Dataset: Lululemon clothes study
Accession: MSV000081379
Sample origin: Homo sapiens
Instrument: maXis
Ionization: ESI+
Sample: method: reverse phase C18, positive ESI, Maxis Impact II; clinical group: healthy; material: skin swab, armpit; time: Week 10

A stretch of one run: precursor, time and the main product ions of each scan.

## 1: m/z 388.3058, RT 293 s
mz: [91.0535, 121.0643, 144.0967, 145.0487, 162.1064, 191.1778, 204.1078, 253.1428, 280.2910, 286.1089, 311.2216, 336.9452, 386.2912, 388.3061]
rel_int: [12.1, 16.2, 15.4, 22.5, 12.5, 21.3, 15.8, 12.5, 12.5, 12.9, 12.5, 12.5, 15.0, 100.0]

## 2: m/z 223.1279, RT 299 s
mz: [115.0068, 127.1134, 145.0689, 147.1294, 160.0315, 166.1374, 173.0905, 174.0901, 191.0545, 202.1042, 203.1072, 205.0878, 209.0711, 223.1287]
rel_int: [27.8, 24.1, 30.6, 25.9, 30.6, 26.9, 28.7, 27.8, 24.1, 100.0, 25.9, 22.2, 25.9, 63.9]

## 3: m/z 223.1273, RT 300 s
mz: [129.0721, 154.0621, 171.9917, 174.0822, 177.0546, 182.0809, 191.0649, 195.0522, 202.1055, 203.1076, 205.0849, 205.1163, 209.0826, 223.1277]
rel_int: [15.2, 27.8, 17.2, 13.9, 13.9, 15.2, 13.9, 18.5, 100.0, 21.2, 16.6, 16.6, 15.9, 97.4]

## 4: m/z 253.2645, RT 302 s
mz: [111.0457, 112.1186, 133.0642, 133.0963, 171.9814, 174.0954, 185.0489, 193.0217, 195.1024, 212.0650, 253.2648]
rel_int: [10.2, 5.5, 9.3, 10.6, 8.5, 7.6, 13.6, 8.9, 6.4, 8.5, 100.0]

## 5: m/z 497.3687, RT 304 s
mz: [117.0919, 131.1073, 132.1124, 161.0940, 175.1344, 187.1163, 189.1486, 190.1523, 233.1759, 283.1779, 301.1641, 320.1369, 382.1034, 497.3655]
rel_int: [31.1, 100.0, 20.0, 18.9, 26.8, 18.4, 65.8, 18.4, 21.1, 18.9, 18.9, 22.6, 19.5, 65.8]

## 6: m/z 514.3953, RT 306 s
mz: [109.1036, 131.1080, 144.0729, 189.1448, 189.1732, 193.1324, 263.0898, 353.1507, 395.2951, 403.2256, 481.2894, 497.3675, 512.2991, 514.3925]
rel_int: [26.1, 66.2, 26.9, 39.2, 27.7, 36.9, 26.1, 25.4, 26.9, 26.1, 25.4, 100.0, 28.5, 89.2]

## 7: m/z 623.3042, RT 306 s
mz: [155.1270, 192.1057, 193.1208, 196.0688, 197.0907, 209.0730, 337.1074, 337.2240, 379.2476, 437.2211, 439.2676, 567.0717, 621.4153, 623.2993]
rel_int: [16.5, 14.3, 14.3, 14.3, 16.5, 13.4, 16.0, 13.9, 13.9, 23.4, 15.6, 15.6, 100.0, 71.9]

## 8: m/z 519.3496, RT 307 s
mz: [164.0825, 195.0688, 217.1272, 281.1753, 307.1512, 342.2408, 387.1882, 447.2838, 451.4716, 459.2568, 502.7516, 505.3475, 517.3233, 519.3489]
rel_int: [15.5, 26.5, 20.0, 14.5, 14.0, 16.0, 14.5, 14.5, 14.0, 14.5, 15.0, 16.0, 22.0, 100.0]

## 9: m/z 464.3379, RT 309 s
mz: [147.0786, 153.0824, 171.1180, 172.1459, 218.1516, 224.1188, 246.1295, 255.2256, 284.1719, 297.1715, 314.1677, 430.2911, 462.3227, 464.3353]
rel_int: [8.3, 6.9, 19.0, 7.9, 7.3, 7.9, 7.1, 7.1, 7.5, 8.8, 7.1, 7.1, 15.2, 100.0]

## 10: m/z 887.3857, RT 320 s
mz: [95.0469, 148.0607, 167.1038, 217.1350, 337.2814, 344.3143, 347.2805, 435.3065, 439.0165, 445.2221, 638.2759, 855.4709, 885.4802, 887.3813]
rel_int: [18.7, 18.7, 17.7, 15.5, 21.4, 39.6, 15.5, 16.0, 18.7, 16.0, 18.7, 17.1, 18.7, 100.0]

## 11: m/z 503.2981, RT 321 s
mz: [123.1173, 145.0664, 155.1094, 191.0730, 215.1674, 227.0978, 243.1267, 267.1653, 273.1684, 359.1860, 399.2240, 427.6537, 435.2691, 503.2984]
rel_int: [9.9, 9.6, 11.0, 8.0, 7.2, 7.7, 8.0, 7.7, 9.9, 9.1, 8.0, 13.5, 7.7, 100.0]

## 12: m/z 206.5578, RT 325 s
mz: [105.0353, 130.0513, 147.1197, 160.9932, 161.0181, 161.0913, 179.0011, 179.0197, 182.9688, 197.0137, 198.0059]
rel_int: [100.0, 15.5, 12.1, 12.1, 18.4, 20.1, 37.4, 8.0, 8.0, 29.9, 13.2]

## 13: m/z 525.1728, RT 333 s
mz: [101.0948, 115.0729, 115.1156, 157.1230, 158.1250, 197.1436, 233.1792, 305.1475, 312.1904, 367.2206, 380.2172, 405.2189, 523.3121, 525.1709]
rel_int: [9.5, 6.3, 6.1, 8.8, 8.8, 5.8, 6.8, 6.4, 6.1, 6.3, 5.9, 5.6, 6.3, 100.0]

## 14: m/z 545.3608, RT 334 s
mz: [111.0834, 115.1123, 149.0875, 175.0951, 295.2280, 298.1436, 363.2169, 369.2404, 433.2937, 503.3210, 527.3312, 542.2946, 543.3344, 545.3657]
rel_int: [5.3, 5.9, 5.1, 4.8, 5.3, 5.5, 5.3, 5.7, 5.9, 5.3, 5.3, 5.8, 7.6, 100.0]

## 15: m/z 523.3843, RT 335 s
mz: [99.0804, 109.1013, 115.0752, 117.0907, 157.1232, 158.1239, 175.1364, 184.0754, 215.1652, 233.1761, 273.2062, 310.1815, 311.1819, 523.3815]
rel_int: [60.0, 21.9, 65.4, 46.3, 100.0, 28.3, 32.2, 31.2, 35.1, 21.5, 22.9, 26.3, 29.3, 29.3]

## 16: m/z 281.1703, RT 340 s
mz: [97.0648, 101.0485, 154.0740, 174.0501, 174.0889, 203.1107, 204.1158, 209.0717, 214.1225, 231.0898, 232.1246, 249.0997, 250.0937, 281.1694]
rel_int: [7.1, 7.3, 9.0, 7.8, 14.9, 22.2, 6.7, 7.6, 6.7, 10.9, 6.3, 10.1, 6.3, 100.0]

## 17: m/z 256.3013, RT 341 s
mz: [83.0853, 85.0757, 109.0981, 119.0869, 121.1030, 123.1170, 129.0898, 129.1079, 149.1358, 157.0247, 219.2230, 237.1855, 237.2176, 256.2995]
rel_int: [7.2, 7.2, 7.0, 8.1, 8.1, 7.0, 7.0, 8.1, 8.4, 8.1, 7.0, 8.6, 7.0, 100.0]

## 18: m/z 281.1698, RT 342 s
mz: [133.0638, 145.0685, 174.0896, 189.1369, 191.0582, 203.1090, 203.1808, 205.0778, 232.1274, 232.1337, 249.0976, 260.1447, 267.1126, 281.1696]
rel_int: [19.5, 8.9, 13.1, 8.4, 13.3, 31.7, 7.3, 8.4, 8.4, 7.8, 22.6, 19.3, 12.2, 100.0]

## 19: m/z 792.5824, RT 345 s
mz: [115.1142, 117.0913, 155.1121, 173.1539, 174.1539, 175.1317, 175.1666, 231.1915, 233.1751, 249.2097, 291.2175, 461.2782, 523.3807, 589.3445]
rel_int: [61.6, 80.0, 16.5, 100.0, 20.4, 33.7, 18.8, 35.3, 60.0, 15.7, 29.0, 15.7, 18.8, 16.1]

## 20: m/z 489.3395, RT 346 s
mz: [107.0859, 111.0826, 115.0772, 153.1316, 167.1036, 203.1473, 217.0294, 227.1316, 374.2183, 406.1984, 445.2247, 445.2853, 471.3515, 489.3389]
rel_int: [8.6, 11.6, 10.8, 7.6, 9.7, 8.1, 10.5, 15.1, 7.8, 7.8, 8.4, 9.2, 7.8, 100.0]

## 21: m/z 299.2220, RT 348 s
mz: [97.0652, 98.9460, 197.1579, 225.1756, 229.1948, 249.1477, 253.1811, 259.0836, 272.1955, 279.1756, 281.2457, 286.0856, 291.1842, 299.2234]
rel_int: [21.9, 22.8, 23.7, 23.7, 26.3, 29.0, 22.8, 18.4, 28.1, 33.3, 19.3, 18.4, 28.1, 100.0]

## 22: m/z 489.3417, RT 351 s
mz: [147.1172, 187.1460, 214.1375, 227.1368, 253.1553, 303.2060, 308.2235, 317.2566, 429.1335, 471.3562, 471.4872, 474.3541, 487.3214, 489.3415]
rel_int: [17.2, 16.6, 18.3, 18.9, 21.3, 16.6, 18.3, 18.9, 17.7, 18.9, 22.5, 17.2, 43.2, 100.0]

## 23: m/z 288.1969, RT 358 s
mz: [111.1232, 139.0779, 148.0921, 148.1123, 149.1148, 167.1757, 179.1740, 195.1339, 225.0436, 227.1427, 228.1462, 242.1897, 286.3086, 288.1999]
rel_int: [25.6, 60.7, 34.2, 41.9, 42.7, 24.8, 23.9, 23.1, 28.2, 27.3, 25.6, 23.9, 24.8, 100.0]

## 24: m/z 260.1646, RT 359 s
mz: [171.1048, 173.0536, 174.0929, 191.0565, 203.1137, 204.1276, 207.0372, 219.0171, 231.0947, 235.0928, 242.2890, 249.0982, 251.1630, 260.1653]
rel_int: [10.6, 11.4, 15.0, 11.0, 37.4, 13.0, 10.6, 13.8, 11.0, 17.5, 10.2, 12.2, 11.8, 100.0]

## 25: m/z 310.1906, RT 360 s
mz: [95.0508, 135.0099, 174.0763, 191.0630, 203.1143, 209.0714, 232.1049, 232.1306, 250.1059, 281.1717, 289.1286, 291.1988, 308.3325, 310.1924]
rel_int: [12.9, 12.5, 14.3, 12.9, 23.3, 12.9, 11.5, 12.9, 11.8, 21.5, 13.6, 14.3, 11.1, 100.0]

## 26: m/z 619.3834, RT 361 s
mz: [99.0826, 117.0905, 139.0708, 139.1107, 157.1173, 159.1382, 173.2108, 175.1373, 252.0823, 320.1825, 407.2981, 421.3187, 521.1982, 619.3803]
rel_int: [14.8, 14.0, 14.0, 14.0, 12.1, 12.5, 13.6, 11.4, 12.5, 15.9, 14.8, 12.1, 13.3, 100.0]

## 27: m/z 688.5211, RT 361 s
mz: [115.1115, 131.1080, 189.1474, 190.1595, 205.0533, 233.1777, 247.0790, 266.2091, 276.1619, 308.1989, 310.1914, 411.1700, 591.4048, 688.5188]
rel_int: [12.4, 46.5, 20.3, 9.2, 7.6, 11.3, 8.0, 9.0, 9.4, 8.2, 9.2, 10.5, 12.0, 100.0]

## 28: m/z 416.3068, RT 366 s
mz: [99.0837, 108.0922, 117.0771, 117.0919, 133.0874, 175.1349, 176.1376, 233.1767, 234.1500, 291.2216, 319.2847, 321.2957, 349.2524, 416.3092]
rel_int: [16.5, 13.5, 29.7, 100.0, 16.5, 51.9, 16.2, 65.0, 12.8, 32.7, 57.5, 22.2, 14.7, 19.9]

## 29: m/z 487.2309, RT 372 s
mz: [101.0728, 125.1340, 150.1007, 177.1274, 187.1350, 219.1733, 257.2528, 260.0746, 297.2330, 383.2765, 407.3398, 408.3420, 485.2882, 487.2302]
rel_int: [5.1, 5.6, 5.1, 5.3, 5.9, 5.4, 5.6, 8.7, 5.4, 8.6, 11.4, 7.3, 6.4, 100.0]

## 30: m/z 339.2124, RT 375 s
mz: [97.0650, 174.0871, 188.0104, 191.0647, 203.1124, 214.1141, 227.0737, 232.1336, 249.1039, 271.1140, 283.1433, 310.1884, 311.7083, 339.2107]
rel_int: [9.5, 30.6, 9.2, 11.1, 32.8, 11.4, 16.0, 13.8, 19.0, 11.1, 10.8, 11.9, 11.9, 100.0]

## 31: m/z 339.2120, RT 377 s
mz: [173.0482, 174.0950, 203.0706, 203.1110, 223.1300, 227.0824, 229.0871, 231.0922, 232.1305, 249.1012, 252.1552, 261.1549, 283.1479, 339.2132]
rel_int: [14.0, 13.2, 15.2, 42.0, 16.4, 18.4, 12.4, 13.6, 37.6, 22.0, 20.4, 15.2, 14.8, 100.0]

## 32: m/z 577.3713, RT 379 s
mz: [134.0914, 177.1114, 263.0962, 298.1716, 301.2745, 327.2007, 455.3284, 458.2378, 495.3869, 496.3911, 574.3985, 575.2832, 575.3906, 577.3723]
rel_int: [14.1, 17.6, 18.8, 13.3, 16.4, 19.5, 21.5, 13.7, 54.3, 24.6, 15.6, 100.0, 18.0, 98.0]

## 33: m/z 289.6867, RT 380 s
mz: [75.0626, 85.0686, 89.0617, 128.1146, 155.9739, 174.0901, 191.0625, 203.1116, 204.1194, 227.1642, 230.1333, 231.0901, 249.0992, 289.6866]
rel_int: [17.9, 14.3, 13.8, 16.8, 16.8, 13.8, 25.5, 32.2, 23.0, 14.3, 19.9, 32.7, 46.4, 100.0]

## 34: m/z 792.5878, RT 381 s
mz: [99.0816, 115.0767, 115.1125, 117.0917, 159.1388, 173.1543, 174.1592, 175.1336, 176.1363, 231.1965, 233.1758, 291.2170, 349.2610, 407.2979]
rel_int: [14.1, 43.6, 100.0, 99.4, 14.2, 90.9, 12.6, 64.4, 13.3, 39.7, 51.2, 31.5, 16.8, 23.9]

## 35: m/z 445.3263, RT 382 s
mz: [99.0806, 107.0694, 115.0763, 117.0911, 118.1014, 135.0979, 175.1327, 176.1365, 213.0782, 233.1737, 291.2145, 363.3222, 367.2584, 407.2995]
rel_int: [9.9, 7.0, 12.4, 100.0, 13.3, 11.0, 52.7, 10.3, 7.2, 43.7, 26.6, 11.9, 7.2, 11.9]

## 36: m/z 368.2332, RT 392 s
mz: [173.0456, 174.0938, 203.1091, 209.0688, 231.0905, 232.1323, 234.1287, 249.0998, 289.1320, 307.1428, 324.3247, 347.1754, 347.6885, 368.2314]
rel_int: [12.2, 15.0, 14.6, 13.5, 17.8, 12.4, 8.9, 14.8, 11.3, 10.9, 36.7, 22.2, 9.1, 100.0]

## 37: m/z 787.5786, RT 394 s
mz: [131.1068, 132.1098, 159.1366, 173.1571, 175.1325, 184.0758, 189.1481, 190.1524, 207.1609, 247.1925, 305.2336, 465.3381, 751.4636, 787.5797]
rel_int: [100.0, 10.5, 10.5, 9.3, 22.1, 14.1, 51.2, 17.2, 11.8, 27.7, 12.2, 11.6, 10.3, 32.6]

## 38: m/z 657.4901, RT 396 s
mz: [101.0964, 115.1114, 117.0928, 173.1544, 231.1971, 232.1968, 233.1767, 249.2098, 289.2354, 347.2731, 349.2534, 597.4564, 598.4642, 599.4695]
rel_int: [8.0, 33.0, 15.3, 70.8, 24.3, 9.2, 9.3, 10.6, 15.8, 8.8, 9.0, 100.0, 38.7, 10.9]

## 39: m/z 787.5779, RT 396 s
mz: [117.0764, 117.0917, 131.1066, 149.1162, 173.1496, 175.1353, 189.1489, 207.1625, 233.1764, 247.1902, 248.1941, 291.2152, 323.2490, 787.5729]
rel_int: [8.4, 23.5, 100.0, 9.6, 10.4, 8.6, 58.2, 16.6, 17.8, 15.3, 13.1, 9.9, 9.2, 10.1]

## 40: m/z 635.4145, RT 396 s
mz: [187.0999, 203.1162, 268.1267, 279.1787, 308.1085, 318.2035, 327.1934, 327.6976, 328.1977, 328.6955, 481.2353, 611.0475, 633.3533, 635.4131]
rel_int: [3.5, 3.3, 4.5, 3.7, 3.4, 3.3, 7.8, 6.7, 6.5, 4.0, 3.9, 4.0, 3.5, 100.0]

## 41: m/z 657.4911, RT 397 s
mz: [115.0690, 115.1149, 117.0894, 149.1050, 159.1350, 173.1213, 173.1538, 231.1971, 391.2164, 451.3654, 597.4550, 598.4658, 646.9360, 655.4285]
rel_int: [26.3, 50.4, 46.6, 24.1, 25.6, 30.8, 57.1, 32.3, 24.8, 30.8, 100.0, 46.6, 27.1, 25.6]

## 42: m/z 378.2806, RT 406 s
mz: [87.0416, 99.0816, 101.0982, 115.0764, 117.0913, 118.0961, 157.1224, 159.1434, 175.1329, 176.1368, 233.1755, 291.2123, 349.2635, 376.2848]
rel_int: [10.2, 33.7, 15.3, 20.1, 100.0, 16.9, 39.0, 14.5, 92.5, 11.9, 40.2, 13.6, 11.4, 38.7]

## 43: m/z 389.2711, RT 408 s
mz: [81.0333, 99.0814, 101.0994, 115.0759, 117.0912, 118.0955, 157.1235, 158.1285, 175.1320, 176.1386, 177.1194, 215.1629, 233.1739, 309.2328]
rel_int: [31.6, 39.5, 13.4, 28.6, 100.0, 12.9, 49.3, 19.3, 74.8, 16.5, 13.2, 22.1, 63.6, 14.6]

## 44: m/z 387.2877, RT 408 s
mz: [81.0300, 99.0812, 101.0963, 115.0760, 117.0914, 117.1242, 149.0510, 157.1221, 175.1342, 215.1645, 233.1756, 234.1774, 295.1834, 367.2644]
rel_int: [13.7, 75.8, 19.3, 35.6, 86.3, 10.7, 10.0, 100.0, 62.1, 31.2, 60.3, 13.7, 11.6, 11.6]

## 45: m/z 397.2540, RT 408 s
mz: [99.0818, 157.1222, 174.0911, 204.1133, 231.0897, 232.1326, 233.1487, 247.0800, 249.1052, 261.1515, 307.1435, 361.2648, 368.7562, 397.2544]
rel_int: [16.7, 17.8, 21.3, 13.6, 16.3, 20.2, 14.7, 17.1, 20.2, 14.7, 25.2, 14.7, 15.1, 100.0]

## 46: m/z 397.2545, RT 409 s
mz: [145.0709, 153.0894, 171.1201, 175.1357, 194.1072, 203.1128, 232.1334, 288.1227, 289.0970, 289.1357, 296.3063, 319.1921, 329.1959, 397.2518]
rel_int: [12.7, 15.0, 13.1, 13.5, 12.0, 26.2, 12.7, 12.4, 10.5, 10.5, 13.5, 12.0, 10.5, 100.0]

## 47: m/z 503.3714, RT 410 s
mz: [100.0758, 100.9463, 101.0964, 115.0774, 117.0918, 118.0956, 173.1525, 175.1333, 195.1486, 233.1733, 234.1782, 291.2160, 292.2149, 425.3120]
rel_int: [15.5, 14.6, 16.0, 34.3, 100.0, 15.0, 16.9, 53.5, 14.6, 36.2, 24.9, 21.1, 16.4, 15.5]

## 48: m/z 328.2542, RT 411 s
mz: [99.0811, 101.0966, 108.0874, 115.1125, 117.0921, 118.0937, 135.1019, 173.1546, 175.1348, 176.1409, 233.1721, 235.1839, 251.1834, 291.2160]
rel_int: [15.0, 19.2, 16.7, 30.8, 100.0, 38.7, 20.8, 17.5, 94.2, 32.9, 39.6, 15.4, 19.6, 26.2]

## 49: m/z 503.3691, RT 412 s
mz: [86.9633, 117.0756, 117.0916, 118.0921, 157.1220, 175.1339, 176.1368, 193.1416, 233.1715, 233.2312, 234.1807, 251.1846, 291.2192, 425.3085]
rel_int: [15.0, 26.1, 77.0, 20.3, 27.9, 100.0, 23.4, 18.1, 48.2, 19.0, 24.3, 15.5, 18.6, 15.5]

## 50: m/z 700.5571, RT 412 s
mz: [101.0966, 115.1097, 117.0970, 173.1542, 192.1670, 231.2031, 238.1095, 241.1553, 245.1269, 357.2140, 619.4426, 655.4922, 697.4616, 700.5551]
rel_int: [9.9, 24.8, 12.8, 27.0, 10.3, 9.9, 10.3, 10.6, 11.7, 15.6, 18.4, 11.3, 11.3, 100.0]

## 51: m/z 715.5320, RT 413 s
mz: [101.0972, 115.1129, 117.0923, 173.1540, 174.1584, 175.1342, 231.1970, 233.1731, 249.2046, 289.2379, 307.2491, 655.4982, 656.5035, 657.4988]
rel_int: [10.6, 44.6, 19.0, 78.2, 11.0, 13.8, 60.5, 16.7, 20.8, 13.2, 11.3, 100.0, 48.4, 14.9]

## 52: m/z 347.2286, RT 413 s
mz: [117.0909, 145.0711, 174.0846, 203.1107, 231.0867, 232.1357, 249.1031, 261.1574, 271.1229, 287.1133, 289.1325, 290.1752, 318.6947, 347.2278]
rel_int: [10.1, 8.5, 10.4, 34.0, 17.0, 23.6, 23.0, 16.7, 10.1, 8.5, 11.8, 7.9, 8.5, 100.0]

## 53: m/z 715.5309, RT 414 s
mz: [115.1107, 173.1545, 208.0957, 231.1982, 249.2105, 289.2286, 367.2684, 371.2419, 408.7136, 655.4991, 656.4977, 657.4780, 699.4719, 711.8507]
rel_int: [32.5, 94.9, 29.1, 57.3, 45.3, 27.3, 33.3, 27.3, 26.5, 86.3, 100.0, 27.3, 26.5, 28.2]

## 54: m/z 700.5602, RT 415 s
mz: [125.1094, 133.0839, 157.1221, 175.1344, 190.1572, 211.1490, 227.2398, 231.1973, 249.0463, 436.3578, 548.7446, 549.3558, 696.9933, 698.4275]
rel_int: [50.9, 100.0, 54.3, 52.6, 59.3, 55.9, 55.9, 54.3, 52.6, 54.3, 55.9, 57.6, 55.9, 50.9]

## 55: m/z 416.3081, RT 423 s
mz: [81.0309, 99.0810, 115.0747, 117.0919, 118.0956, 135.1024, 157.1225, 175.1335, 176.1367, 215.1658, 233.1762, 291.2156, 349.2570, 367.2652]
rel_int: [23.7, 51.1, 39.0, 100.0, 32.4, 21.0, 99.4, 88.7, 21.8, 24.3, 66.8, 14.6, 21.4, 15.9]

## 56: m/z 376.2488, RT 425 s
mz: [173.0531, 173.1317, 174.0895, 191.0560, 203.1108, 213.0732, 243.0888, 249.0967, 260.1606, 261.1477, 289.1353, 329.1848, 347.1669, 376.2484]
rel_int: [23.1, 18.1, 30.0, 38.1, 50.6, 19.4, 18.1, 22.5, 21.3, 37.5, 32.5, 23.1, 35.0, 100.0]

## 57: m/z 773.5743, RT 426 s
mz: [115.1126, 117.0918, 173.1549, 174.1568, 191.1642, 231.1965, 233.1798, 249.2068, 289.2392, 307.2475, 347.2794, 713.5410, 714.5430, 715.5409]
rel_int: [64.7, 46.2, 100.0, 14.1, 17.3, 55.4, 14.8, 22.8, 20.5, 17.3, 13.4, 80.9, 42.4, 15.3]

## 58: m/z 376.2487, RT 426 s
mz: [203.1080, 204.1192, 231.0882, 232.1406, 233.1393, 249.1036, 271.0623, 289.1276, 290.1342, 307.1445, 333.1026, 345.1863, 347.1715, 376.2493]
rel_int: [26.5, 10.5, 9.9, 11.6, 11.6, 12.2, 11.9, 11.2, 12.6, 11.9, 12.6, 10.2, 10.9, 100.0]

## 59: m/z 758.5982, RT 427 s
mz: [76.0230, 115.1127, 173.1540, 174.1615, 203.0958, 238.1312, 249.2066, 385.2580, 385.7049, 385.7389, 494.9534, 597.3121, 713.5324, 758.5945]
rel_int: [9.2, 13.2, 15.7, 12.3, 12.6, 10.8, 8.9, 10.8, 11.1, 9.2, 9.5, 11.1, 14.1, 100.0]

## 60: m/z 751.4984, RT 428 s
mz: [221.0907, 235.1170, 247.0485, 249.0595, 307.0949, 385.1722, 385.2335, 385.7376, 386.2314, 386.7461, 424.1969, 483.2453, 593.4528, 751.4988]
rel_int: [4.2, 5.2, 4.7, 6.5, 7.3, 4.7, 20.5, 7.0, 13.0, 5.1, 4.6, 4.0, 5.0, 100.0]
